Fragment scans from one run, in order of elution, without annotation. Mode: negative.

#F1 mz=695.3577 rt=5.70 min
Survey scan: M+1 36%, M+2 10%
Product m/z | rel. int.
695.349 | 0.30
632.319 | 1.00
602.300 | 0.74
600.298 | 0.20
572.309 | 0.30
542.285 | 0.30
522.266 | 0.10
311.990 | 0.10
243.135 | 0.10
61.990 | 0.10

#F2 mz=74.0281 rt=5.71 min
Product m/z | rel. int.
74.030 | 1.00
58.004 | 0.86
42.005 | 1.00

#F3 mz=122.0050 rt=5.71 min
Product m/z | rel. int.
94.036 | 0.43
90.012 | 1.00
78.036 | 0.43
66.032 | 0.50
62.022 | 0.43
61.017 | 0.43
59.011 | 0.43
41.998 | 0.43
40.023 | 0.50

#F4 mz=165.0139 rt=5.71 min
Product m/z | rel. int.
121.998 | 0.36
59.012 | 0.04
41.999 | 1.00

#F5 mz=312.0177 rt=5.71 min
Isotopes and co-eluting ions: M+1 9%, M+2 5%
Product m/z | rel. int.
268.990 | 0.39
241.986 | 0.13
240.997 | 0.19
225.991 | 0.46
214.974 | 0.16
198.975 | 0.26
176.014 | 0.32
170.981 | 1.00
160.999 | 0.48
149.984 | 0.51

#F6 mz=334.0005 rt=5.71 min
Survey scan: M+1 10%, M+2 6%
Product m/z | rel. int.
268.997 | 0.77
235.967 | 0.28
198.973 | 0.21
170.983 | 1.00
149.985 | 0.28
106.985 | 0.21
80.962 | 0.14
71.012 | 0.14
61.986 | 0.34
59.014 | 0.14

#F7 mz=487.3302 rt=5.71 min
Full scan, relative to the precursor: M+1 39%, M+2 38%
Product m/z | rel. int.
469.303 | 0.11
371.213 | 1.00
353.204 | 0.16
333.982 | 0.11
243.168 | 0.16
225.155 | 0.11
116.931 | 0.05
83.051 | 0.05
81.034 | 0.05
61.993 | 0.05

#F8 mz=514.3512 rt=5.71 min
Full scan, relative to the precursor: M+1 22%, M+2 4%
Product m/z | rel. int.
452.329 | 0.03
61.989 | 1.00

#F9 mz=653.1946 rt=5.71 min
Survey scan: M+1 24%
Product m/z | rel. int.
651.096 | 0.50
609.204 | 1.00
452.326 | 1.00
328.969 | 0.50
313.996 | 0.50
142.947 | 0.43
131.033 | 0.43
106.990 | 0.43
72.993 | 0.43
61.991 | 1.00

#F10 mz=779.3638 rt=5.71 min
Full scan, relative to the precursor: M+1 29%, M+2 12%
Product m/z | rel. int.
653.167 | 0.88
551.223 | 1.00
533.969 | 0.17
533.200 | 0.17
305.088 | 0.35
287.087 | 0.17
286.064 | 0.17
268.992 | 0.35
183.075 | 0.35
100.031 | 0.17

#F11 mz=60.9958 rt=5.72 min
Product m/z | rel. int.
60.997 | 1.00
41.004 | 0.86

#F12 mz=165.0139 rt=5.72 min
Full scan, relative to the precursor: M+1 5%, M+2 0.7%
Product m/z | rel. int.
121.998 | 0.39
75.012 | 0.03
59.014 | 0.05
41.999 | 1.00

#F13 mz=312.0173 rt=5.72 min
Product m/z | rel. int.
268.995 | 0.43
241.984 | 0.07
241.001 | 0.13
225.995 | 0.18
198.979 | 0.27
176.014 | 0.16
170.983 | 1.00
161.001 | 0.40
149.987 | 0.37
80.963 | 0.14

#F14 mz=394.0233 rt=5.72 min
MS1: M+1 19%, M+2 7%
Product m/z | rel. int.
312.002 | 1.00
269.004 | 0.44
241.986 | 0.08
241.004 | 0.27
225.987 | 0.21
214.972 | 0.12
198.975 | 0.21
197.985 | 0.08
170.981 | 0.17
161.006 | 0.08

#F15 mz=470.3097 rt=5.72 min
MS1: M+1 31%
Product m/z | rel. int.
452.269 | 1.00
356.256 | 0.75
312.007 | 0.50
299.970 | 0.50
268.999 | 0.25
225.987 | 0.25
210.996 | 0.25
210.051 | 0.25
149.984 | 0.25
61.990 | 0.25

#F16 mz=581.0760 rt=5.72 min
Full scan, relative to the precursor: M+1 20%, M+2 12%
Product m/z | rel. int.
470.284 | 0.10
312.002 | 0.05
290.018 | 0.58
272.997 | 0.08
247.012 | 0.21
193.034 | 0.08
165.004 | 1.00

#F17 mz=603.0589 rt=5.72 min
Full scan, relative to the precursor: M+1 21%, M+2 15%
Product m/z | rel. int.
437.009 | 0.17
312.002 | 1.00
290.016 | 0.90
286.062 | 0.07
272.988 | 0.10
271.006 | 0.07
251.962 | 0.07
247.009 | 0.14
193.036 | 0.17
165.004 | 0.31

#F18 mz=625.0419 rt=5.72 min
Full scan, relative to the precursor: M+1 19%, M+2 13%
Product m/z | rel. int.
603.218 | 0.15
582.009 | 0.35
539.005 | 0.30
512.001 | 0.10
495.984 | 0.15
459.006 | 0.15
312.004 | 0.61
272.990 | 0.10
268.992 | 1.00
204.991 | 0.05

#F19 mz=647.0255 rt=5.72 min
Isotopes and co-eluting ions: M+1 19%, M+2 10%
Product m/z | rel. int.
603.964 | 0.71
560.979 | 1.00
517.971 | 0.59
506.942 | 0.25
499.992 | 0.25
490.949 | 0.17
474.958 | 0.17
312.004 | 0.34
268.988 | 0.17
165.004 | 0.17

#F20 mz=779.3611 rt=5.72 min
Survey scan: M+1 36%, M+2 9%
Product m/z | rel. int.
551.206 | 1.00
533.206 | 0.11
517.977 | 0.05
361.131 | 0.05
305.083 | 0.08
287.075 | 0.08
243.087 | 0.08
215.090 | 0.05
183.073 | 0.08
115.001 | 0.05

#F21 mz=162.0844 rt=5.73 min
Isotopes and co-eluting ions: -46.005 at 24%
Product m/z | rel. int.
102.058 | 0.67
82.071 | 0.67
75.009 | 0.33
74.025 | 0.67
73.031 | 1.00
71.012 | 0.33
60.996 | 0.29
59.016 | 0.29
57.035 | 0.29
45.003 | 0.29

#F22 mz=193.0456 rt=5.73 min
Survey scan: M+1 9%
Product m/z | rel. int.
150.032 | 0.50
137.028 | 0.50
113.025 | 0.50
111.047 | 0.50
85.026 | 0.50
75.012 | 0.50
73.027 | 0.50
71.014 | 1.00
59.014 | 1.00
44.997 | 0.50

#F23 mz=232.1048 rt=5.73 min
Product m/z | rel. int.
184.069 | 0.33
145.063 | 0.67
140.078 | 1.00
127.047 | 0.33
124.005 | 0.33
73.043 | 1.00
61.991 | 0.33
59.011 | 0.33
44.016 | 0.29
42.001 | 0.29

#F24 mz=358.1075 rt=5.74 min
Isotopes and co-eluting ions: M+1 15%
Product m/z | rel. int.
171.004 | 1.00
152.995 | 0.18
96.968 | 0.05
89.022 | 0.05
78.959 | 0.49
61.989 | 0.05
59.016 | 0.05

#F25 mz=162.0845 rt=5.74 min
Product m/z | rel. int.
87.044 | 0.43
86.026 | 0.43
82.071 | 1.00
81.030 | 0.50
75.010 | 0.50
74.031 | 0.43
73.029 | 0.50
72.010 | 0.43
71.028 | 0.50
41.003 | 0.43

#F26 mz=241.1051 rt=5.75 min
Product m/z | rel. int.
222.857 | 0.67
114.968 | 1.00
110.075 | 0.67
98.019 | 0.33
96.964 | 0.33
80.969 | 0.33
78.958 | 0.67
73.022 | 0.33
59.015 | 0.67
44.999 | 0.33

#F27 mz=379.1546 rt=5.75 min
Product m/z | rel. int.
170.044 | 0.40
167.083 | 0.80
163.049 | 0.20
146.047 | 1.00
143.048 | 0.20
139.054 | 0.20
101.006 | 0.20
98.063 | 0.20
87.007 | 0.60
61.988 | 0.40

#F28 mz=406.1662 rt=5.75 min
Product m/z | rel. int.
241.061 | 0.25
217.085 | 0.25
173.055 | 0.75
170.047 | 0.50
143.048 | 1.00
124.010 | 0.50
98.067 | 0.25
87.007 | 0.50
61.991 | 0.50
59.020 | 0.25

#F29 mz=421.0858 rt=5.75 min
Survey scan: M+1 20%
Product m/z | rel. int.
361.044 | 0.72
301.025 | 0.54
259.008 | 0.36
241.004 | 1.00
193.036 | 0.54
154.045 | 0.36
96.960 | 0.36
87.007 | 0.54
80.966 | 0.36
72.991 | 0.36

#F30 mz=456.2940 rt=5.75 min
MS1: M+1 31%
Product m/z | rel. int.
438.271 | 1.00
393.195 | 0.67
356.261 | 0.33
282.111 | 0.33
259.096 | 0.33
215.106 | 0.33
200.037 | 0.33
154.063 | 0.67
130.049 | 0.33
61.990 | 0.33

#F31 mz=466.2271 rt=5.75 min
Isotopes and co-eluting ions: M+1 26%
Product m/z | rel. int.
436.184 | 0.37
288.126 | 0.91
258.104 | 1.00
214.083 | 0.30
182.092 | 0.30
139.051 | 0.15
124.010 | 0.15
111.063 | 0.15
104.039 | 0.22
74.025 | 0.22

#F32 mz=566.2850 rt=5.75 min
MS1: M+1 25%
Product m/z | rel. int.
536.222 | 0.67
530.323 | 0.67
466.198 | 1.00
288.112 | 0.67
249.070 | 0.33
199.104 | 1.00
182.101 | 0.33
142.049 | 0.67
83.014 | 0.33
61.990 | 0.33

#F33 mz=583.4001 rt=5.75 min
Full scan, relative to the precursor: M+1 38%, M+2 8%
Product m/z | rel. int.
566.254 | 1.00
565.278 | 0.67
493.188 | 0.67
430.098 | 0.33
429.195 | 0.33
343.195 | 0.33
257.148 | 0.67
213.036 | 0.33
162.085 | 0.67
80.914 | 0.33

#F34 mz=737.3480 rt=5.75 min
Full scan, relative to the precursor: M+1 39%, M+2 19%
Product m/z | rel. int.
677.442 | 0.20
583.373 | 1.00
573.019 | 0.40
513.058 | 0.20
447.153 | 0.20
408.983 | 0.20
271.124 | 0.20
175.020 | 0.20
152.981 | 0.20
101.027 | 0.17

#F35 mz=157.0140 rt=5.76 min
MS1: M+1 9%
Product m/z | rel. int.
116.952 | 0.06
78.958 | 1.00
59.016 | 0.22

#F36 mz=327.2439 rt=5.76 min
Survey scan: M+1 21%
Product m/z | rel. int.
283.238 | 0.23
240.128 | 0.23
130.086 | 0.57
127.041 | 0.23
126.057 | 0.23
124.008 | 0.23
116.071 | 0.23
85.025 | 0.23
83.050 | 1.00
59.009 | 0.11

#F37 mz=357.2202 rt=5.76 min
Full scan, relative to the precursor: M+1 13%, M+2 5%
Product m/z | rel. int.
339.192 | 1.00
243.164 | 0.28
229.150 | 0.12
225.166 | 0.07
211.139 | 0.07
185.163 | 0.07
112.038 | 0.18
86.060 | 0.07
83.049 | 0.40
69.037 | 0.07

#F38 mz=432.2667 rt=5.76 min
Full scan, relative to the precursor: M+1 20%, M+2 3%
Product m/z | rel. int.
78.958 | 0.03
61.989 | 1.00

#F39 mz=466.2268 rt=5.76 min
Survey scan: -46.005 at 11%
Product m/z | rel. int.
436.193 | 0.53
392.154 | 0.32
288.119 | 0.84
258.106 | 1.00
214.083 | 0.42
201.082 | 0.21
197.061 | 0.21
182.094 | 0.42
170.095 | 0.21
157.098 | 0.32

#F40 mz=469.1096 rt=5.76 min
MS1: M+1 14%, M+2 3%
Product m/z | rel. int.
305.017 | 0.03
211.000 | 0.52
111.020 | 1.00

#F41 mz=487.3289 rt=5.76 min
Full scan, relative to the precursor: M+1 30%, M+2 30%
Product m/z | rel. int.
469.300 | 0.12
469.078 | 0.45
357.073 | 0.06
305.017 | 0.09
210.998 | 0.45
111.019 | 1.00

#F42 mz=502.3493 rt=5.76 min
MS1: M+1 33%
Product m/z | rel. int.
487.142 | 0.07
484.138 | 0.07
466.194 | 0.13
440.326 | 0.07
357.214 | 0.07
355.121 | 0.07
350.021 | 0.13
338.150 | 0.07
257.150 | 0.07
61.989 | 1.00

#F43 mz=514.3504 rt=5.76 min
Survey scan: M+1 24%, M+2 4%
Product m/z | rel. int.
452.323 | 0.06
61.989 | 1.00

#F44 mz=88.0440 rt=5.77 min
Product m/z | rel. int.
42.001 | 0.86
41.010 | 1.00

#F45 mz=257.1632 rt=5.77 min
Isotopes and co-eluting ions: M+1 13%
Product m/z | rel. int.
195.144 | 0.08
130.086 | 1.00
126.054 | 0.05
100.077 | 0.05
83.053 | 0.37
82.067 | 0.05
81.035 | 0.05
61.989 | 0.08
59.018 | 0.03
42.001 | 0.08

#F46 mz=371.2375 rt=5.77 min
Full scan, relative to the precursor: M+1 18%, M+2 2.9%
Product m/z | rel. int.
353.207 | 0.25
243.164 | 0.11
240.126 | 0.30
196.129 | 0.04
130.086 | 0.32
127.039 | 0.37
126.056 | 0.06
112.080 | 0.04
83.051 | 1.00
81.037 | 0.06

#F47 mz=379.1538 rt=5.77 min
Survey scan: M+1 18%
Product m/z | rel. int.
371.224 | 0.53
353.207 | 0.14
216.047 | 0.14
190.068 | 0.14
170.044 | 0.23
146.043 | 1.00
130.089 | 0.14
98.059 | 0.14
87.007 | 0.45
83.049 | 0.14

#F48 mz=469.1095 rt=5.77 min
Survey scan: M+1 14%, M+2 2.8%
Product m/z | rel. int.
211.000 | 0.58
111.020 | 1.00

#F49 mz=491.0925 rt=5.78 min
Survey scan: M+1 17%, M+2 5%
Product m/z | rel. int.
469.085 | 0.26
448.057 | 0.09
426.077 | 0.43
400.035 | 0.10
358.027 | 0.45
305.012 | 0.11
210.998 | 0.74
111.020 | 1.00

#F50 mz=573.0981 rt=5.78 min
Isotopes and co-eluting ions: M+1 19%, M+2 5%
Product m/z | rel. int.
513.042 | 1.00
491.068 | 0.61
448.054 | 0.37
426.085 | 0.11
409.001 | 0.48
366.988 | 0.43
358.025 | 0.79
327.005 | 0.14
211.002 | 0.55
111.020 | 0.18

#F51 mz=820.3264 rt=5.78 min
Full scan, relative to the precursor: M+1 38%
Product m/z | rel. int.
613.235 | 0.22
538.249 | 0.22
513.045 | 0.22
512.202 | 0.44
452.186 | 0.22
448.060 | 0.22
408.989 | 0.22
211.004 | 0.11
143.044 | 0.11
61.989 | 1.00

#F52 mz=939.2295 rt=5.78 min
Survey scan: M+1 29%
Product m/z | rel. int.
793.111 | 0.04
469.082 | 1.00

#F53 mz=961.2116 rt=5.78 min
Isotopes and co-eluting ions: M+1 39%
Product m/z | rel. int.
958.167 | 0.04
815.099 | 0.04
797.093 | 0.17
793.111 | 0.04
469.082 | 1.00

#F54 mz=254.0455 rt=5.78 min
Product m/z | rel. int.
152.005 | 0.05
124.007 | 1.00
106.980 | 0.05
79.956 | 0.10

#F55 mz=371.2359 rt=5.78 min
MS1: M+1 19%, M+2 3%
Product m/z | rel. int.
353.205 | 0.17
243.175 | 0.07
240.119 | 0.25
225.158 | 0.03
130.086 | 0.15
127.038 | 0.34
126.054 | 0.03
112.077 | 0.03
83.049 | 1.00
81.034 | 0.09

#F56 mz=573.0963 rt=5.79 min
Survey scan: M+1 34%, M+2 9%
Product m/z | rel. int.
513.046 | 1.00
491.059 | 0.96
469.079 | 0.22
448.054 | 0.78
426.077 | 0.45
408.998 | 0.88
366.991 | 0.73
358.028 | 0.90
211.004 | 0.30
111.020 | 0.41

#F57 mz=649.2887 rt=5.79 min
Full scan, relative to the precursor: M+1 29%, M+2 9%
Product m/z | rel. int.
589.025 | 0.22
513.052 | 0.22
421.140 | 0.84
403.131 | 0.84
227.100 | 0.22
183.076 | 0.75
175.024 | 1.00
113.021 | 0.22
100.039 | 0.37
87.013 | 0.15

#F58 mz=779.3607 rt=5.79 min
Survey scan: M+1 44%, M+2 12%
Product m/z | rel. int.
649.263 | 1.00
551.198 | 0.68
533.208 | 0.20
469.073 | 0.20
421.143 | 0.20
287.081 | 0.20
227.106 | 0.20
216.048 | 0.20
183.072 | 0.20
100.034 | 0.10

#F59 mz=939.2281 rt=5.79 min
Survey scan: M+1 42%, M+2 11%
Product m/z | rel. int.
793.124 | 0.04
469.085 | 1.00

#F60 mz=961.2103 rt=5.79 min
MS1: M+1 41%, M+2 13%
Product m/z | rel. int.
939.184 | 0.07
797.098 | 0.30
793.108 | 0.05
470.087 | 0.03
469.082 | 1.00
210.998 | 0.03

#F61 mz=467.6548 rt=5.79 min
Product m/z | rel. int.
257.132 | 1.00
223.000 | 0.50
212.006 | 0.50
211.004 | 1.00
138.058 | 0.50
112.033 | 0.50
111.022 | 1.00
85.030 | 0.43
78.963 | 0.50
59.014 | 0.43

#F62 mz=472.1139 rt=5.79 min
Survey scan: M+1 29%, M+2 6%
Product m/z | rel. int.
214.003 | 0.21
213.005 | 0.21
212.008 | 0.21
211.004 | 0.21
129.049 | 0.05
114.029 | 0.05
113.028 | 0.11
112.024 | 0.26
111.017 | 1.00
61.988 | 0.11

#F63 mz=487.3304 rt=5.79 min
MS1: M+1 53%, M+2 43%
Product m/z | rel. int.
472.088 | 0.50
452.258 | 0.25
451.308 | 0.50
374.089 | 1.00
210.019 | 0.50
161.064 | 0.25
158.039 | 0.25
141.015 | 0.50
112.025 | 0.25
61.989 | 0.50

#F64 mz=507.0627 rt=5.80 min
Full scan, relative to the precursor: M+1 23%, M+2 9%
Product m/z | rel. int.
426.083 | 0.60
373.997 | 1.00
360.967 | 0.20
343.000 | 0.20
330.021 | 0.20
280.017 | 0.20
225.015 | 0.20
165.036 | 0.20
123.999 | 0.20
78.958 | 0.40

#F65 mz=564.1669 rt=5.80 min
Product m/z | rel. int.
551.122 | 0.25
491.069 | 0.41
469.079 | 0.64
448.057 | 0.41
426.080 | 0.25
358.020 | 0.51
344.984 | 0.16
211.004 | 0.16
124.007 | 0.16
61.988 | 1.00

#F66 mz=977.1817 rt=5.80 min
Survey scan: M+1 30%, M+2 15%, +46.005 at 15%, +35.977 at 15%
Product m/z | rel. int.
856.994 | 0.20
813.084 | 0.20
812.967 | 0.20
752.976 | 0.20
567.112 | 0.20
507.009 | 0.40
469.094 | 1.00
464.004 | 0.20
373.991 | 0.20
195.056 | 0.20

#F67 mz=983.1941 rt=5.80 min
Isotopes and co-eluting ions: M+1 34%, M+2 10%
Product m/z | rel. int.
977.145 | 0.40
923.116 | 0.40
837.020 | 0.20
819.069 | 0.80
813.064 | 0.20
776.056 | 0.20
770.952 | 0.20
758.988 | 0.20
654.995 | 0.60
469.097 | 1.00

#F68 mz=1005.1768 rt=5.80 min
Product m/z | rel. int.
983.110 | 0.32
923.022 | 0.21
859.036 | 0.11
841.058 | 1.00
819.049 | 0.21
780.930 | 0.21
759.027 | 0.21
676.975 | 0.32
471.096 | 0.21
469.070 | 0.11

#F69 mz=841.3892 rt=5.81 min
Product m/z | rel. int.
841.395 | 0.15
680.280 | 0.84
662.276 | 0.30
493.210 | 0.15
469.088 | 0.22
407.158 | 0.30
306.118 | 1.00
246.112 | 0.07
179.059 | 0.15
124.008 | 0.07

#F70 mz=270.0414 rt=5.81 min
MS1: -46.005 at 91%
Product m/z | rel. int.
182.016 | 1.00
138.023 | 1.00
136.015 | 0.29
124.015 | 0.10
108.995 | 0.48
106.984 | 0.19
105.030 | 0.10
80.970 | 0.10
79.955 | 0.48
41.998 | 0.19

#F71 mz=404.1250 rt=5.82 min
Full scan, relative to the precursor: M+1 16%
Product m/z | rel. int.
192.077 | 0.05
180.023 | 0.05
164.040 | 0.16
149.041 | 0.11
127.025 | 0.05
119.033 | 0.05
101.023 | 0.11
89.027 | 0.05
61.988 | 1.00
59.015 | 0.05

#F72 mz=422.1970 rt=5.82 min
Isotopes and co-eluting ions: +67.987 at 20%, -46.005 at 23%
Product m/z | rel. int.
422.193 | 0.40
378.150 | 0.40
157.060 | 1.00
142.053 | 0.40
119.039 | 0.40
101.027 | 0.40
80.919 | 0.20
78.915 | 0.20
74.021 | 0.20
61.985 | 0.60

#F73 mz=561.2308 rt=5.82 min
Product m/z | rel. int.
525.187 | 0.50
179.057 | 0.50
161.044 | 1.00
124.007 | 0.25
113.022 | 0.50
101.023 | 0.50
89.022 | 0.25
87.004 | 0.25
75.014 | 0.25
61.992 | 0.25

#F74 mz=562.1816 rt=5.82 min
Product m/z | rel. int.
517.115 | 1.00
502.217 | 0.50
499.324 | 1.00
458.107 | 1.00
341.108 | 0.50
179.050 | 0.50
162.060 | 0.50
161.058 | 0.50
113.028 | 0.50
61.989 | 0.50

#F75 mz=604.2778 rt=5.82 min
Product m/z | rel. int.
586.259 | 0.50
441.147 | 0.50
319.155 | 0.50
284.086 | 1.00
196.108 | 0.50
169.065 | 0.25
151.997 | 0.25
114.016 | 0.25
100.030 | 0.25
61.988 | 0.75

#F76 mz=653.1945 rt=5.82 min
Product m/z | rel. int.
609.260 | 0.50
604.241 | 1.00
563.139 | 0.50
469.082 | 0.50
390.986 | 0.50
284.086 | 0.50
246.033 | 0.43
245.064 | 0.43
232.965 | 0.43
114.042 | 0.43

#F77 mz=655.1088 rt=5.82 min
Product m/z | rel. int.
653.168 | 1.00
595.413 | 0.19
573.067 | 0.38
513.058 | 0.19
491.009 | 0.29
449.000 | 0.10
409.001 | 0.19
358.025 | 0.10
124.010 | 0.19
122.976 | 0.19

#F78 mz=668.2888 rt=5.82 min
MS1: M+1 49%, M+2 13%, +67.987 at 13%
Product m/z | rel. int.
655.181 | 1.00
573.080 | 0.50
492.196 | 0.50
408.981 | 0.50
214.067 | 0.50
187.061 | 0.43
184.165 | 0.43
124.005 | 0.50
113.022 | 0.50
112.037 | 0.50

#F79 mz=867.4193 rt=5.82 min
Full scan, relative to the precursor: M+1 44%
Product m/z | rel. int.
864.671 | 0.24
668.256 | 0.24
595.228 | 1.00
577.243 | 0.24
305.084 | 0.24

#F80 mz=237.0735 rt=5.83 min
Product m/z | rel. int.
218.861 | 0.67
158.966 | 0.33
116.925 | 0.33
96.957 | 0.33
87.010 | 0.67
75.009 | 0.67
69.037 | 0.29
61.990 | 0.67
59.014 | 1.00
45.996 | 0.29

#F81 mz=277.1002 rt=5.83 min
Product m/z | rel. int.
258.927 | 1.00
196.962 | 1.00
167.079 | 1.00
102.055 | 1.00
74.999 | 0.50
74.028 | 0.50
61.992 | 1.00
59.017 | 0.50
46.997 | 1.00
40.020 | 0.50

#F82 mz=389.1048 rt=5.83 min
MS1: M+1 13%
Product m/z | rel. int.
371.070 | 0.31
285.041 | 0.43
282.085 | 0.47
257.040 | 0.44
243.017 | 0.40
225.014 | 0.79
150.039 | 1.00
96.968 | 0.16
78.959 | 0.57
61.988 | 0.53

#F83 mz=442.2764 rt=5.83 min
Product m/z | rel. int.
424.254 | 0.67
389.082 | 1.00
370.242 | 0.67
352.083 | 0.67
225.018 | 0.67
221.073 | 0.67
119.037 | 0.33
113.024 | 0.67
89.022 | 0.33
59.021 | 0.33

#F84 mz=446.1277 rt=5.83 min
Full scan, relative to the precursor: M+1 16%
Product m/z | rel. int.
243.028 | 1.00
224.022 | 0.09
182.014 | 0.09
161.051 | 0.05
124.008 | 0.05
118.049 | 0.05
96.971 | 0.14
87.007 | 0.05
78.959 | 0.26
61.989 | 0.61

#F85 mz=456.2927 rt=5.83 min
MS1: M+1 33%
Product m/z | rel. int.
446.110 | 0.75
438.259 | 0.50
353.204 | 1.00
243.166 | 0.75
243.037 | 0.50
229.097 | 0.25
225.128 | 0.25
126.016 | 0.25
116.926 | 0.25
61.989 | 0.25

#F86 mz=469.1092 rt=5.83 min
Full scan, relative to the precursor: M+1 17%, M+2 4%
Product m/z | rel. int.
305.019 | 0.03
211.002 | 0.51
111.019 | 1.00

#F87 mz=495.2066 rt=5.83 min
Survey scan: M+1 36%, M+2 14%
Product m/z | rel. int.
469.087 | 0.59
220.090 | 0.44
211.010 | 0.44
122.981 | 0.29
119.033 | 0.95
111.020 | 1.00
101.023 | 0.29
100.039 | 0.29
89.028 | 0.29
59.016 | 0.44

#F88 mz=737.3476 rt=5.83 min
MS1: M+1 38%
Product m/z | rel. int.
513.055 | 0.36
465.169 | 1.00
447.159 | 0.72
227.106 | 0.72
168.069 | 0.36
157.007 | 0.36
131.035 | 0.36
119.028 | 0.18
103.033 | 0.18
100.039 | 0.36

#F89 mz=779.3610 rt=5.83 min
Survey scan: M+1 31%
Product m/z | rel. int.
737.312 | 0.96
551.204 | 1.00
533.190 | 0.63
305.083 | 0.18
287.075 | 0.13
243.083 | 0.13
189.075 | 0.13
183.075 | 0.18
100.042 | 0.13

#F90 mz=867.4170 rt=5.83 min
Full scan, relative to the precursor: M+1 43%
Product m/z | rel. int.
779.323 | 1.00
595.234 | 0.08
551.220 | 0.06
533.207 | 0.04

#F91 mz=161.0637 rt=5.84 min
Product m/z | rel. int.
113.039 | 0.33
101.062 | 0.33
99.061 | 0.67
87.062 | 0.33
85.042 | 0.33
83.028 | 0.33
74.022 | 0.33
60.997 | 1.00
59.013 | 0.67
42.038 | 0.29

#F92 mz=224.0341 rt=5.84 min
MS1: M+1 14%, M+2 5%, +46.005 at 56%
Product m/z | rel. int.
124.007 | 1.00
118.040 | 0.11
79.956 | 0.11

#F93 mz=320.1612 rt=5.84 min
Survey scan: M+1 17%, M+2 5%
Product m/z | rel. int.
257.146 | 0.06
113.022 | 0.06
61.986 | 1.00

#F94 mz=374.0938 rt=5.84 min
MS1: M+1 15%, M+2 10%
Product m/z | rel. int.
267.097 | 0.33
166.018 | 0.33
124.015 | 0.33
95.027 | 0.29
94.028 | 0.29
87.056 | 0.29
85.028 | 0.29
61.989 | 1.00
59.014 | 0.29
41.999 | 0.29

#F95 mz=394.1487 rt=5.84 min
Product m/z | rel. int.
391.011 | 0.50
229.082 | 1.00
162.017 | 0.25
141.063 | 0.25
136.990 | 0.25
124.010 | 0.25
122.971 | 0.25
119.981 | 0.25
110.022 | 0.25
82.028 | 0.25

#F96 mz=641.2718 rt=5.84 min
Product m/z | rel. int.
563.172 | 0.10
540.203 | 1.00
522.176 | 0.20
483.295 | 0.10
480.170 | 0.30
438.150 | 0.20
292.085 | 0.10
258.133 | 0.10
257.141 | 0.10
61.989 | 0.10

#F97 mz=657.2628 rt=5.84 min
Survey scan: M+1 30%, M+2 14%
Product m/z | rel. int.
640.195 | 0.50
595.443 | 0.50
595.186 | 0.50
577.259 | 0.50
533.262 | 0.50
290.117 | 0.50
248.111 | 0.50
142.046 | 0.50
124.007 | 0.50
61.984 | 1.00

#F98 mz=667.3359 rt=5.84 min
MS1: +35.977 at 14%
Product m/z | rel. int.
657.222 | 1.00
563.285 | 0.25
524.890 | 0.25
502.989 | 0.25
486.947 | 0.25
421.015 | 0.25
402.126 | 0.25
300.145 | 0.25
214.087 | 0.25
124.013 | 0.50

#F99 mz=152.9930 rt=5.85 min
Product m/z | rel. int.
93.040 | 0.21
80.966 | 1.00
79.955 | 0.21
71.016 | 0.50
69.003 | 0.21
64.012 | 0.21
59.018 | 0.50
45.998 | 0.21

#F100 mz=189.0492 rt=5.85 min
Product m/z | rel. int.
127.076 | 1.00
86.021 | 0.86
85.065 | 0.86
84.055 | 0.86
82.972 | 1.00
82.029 | 0.86
78.959 | 0.86
61.987 | 0.86
59.986 | 1.00
55.016 | 0.86

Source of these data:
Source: Haliotis discus hannai
Instrument: ABI Sciex 5600 TripleTOF
Method: negative ion mode, HILIC
Acclimation: 30 °C for 62 days
Treatment: 31 °C acute heat for 3 hours
Material: hepatopancreas
This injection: heat exposure: group H exposure to 31°C for 3hours; chromatography: HILIC; Acquity UPLC BEH Amide (100 x 2.1mm, 1.7µm)
Dataset: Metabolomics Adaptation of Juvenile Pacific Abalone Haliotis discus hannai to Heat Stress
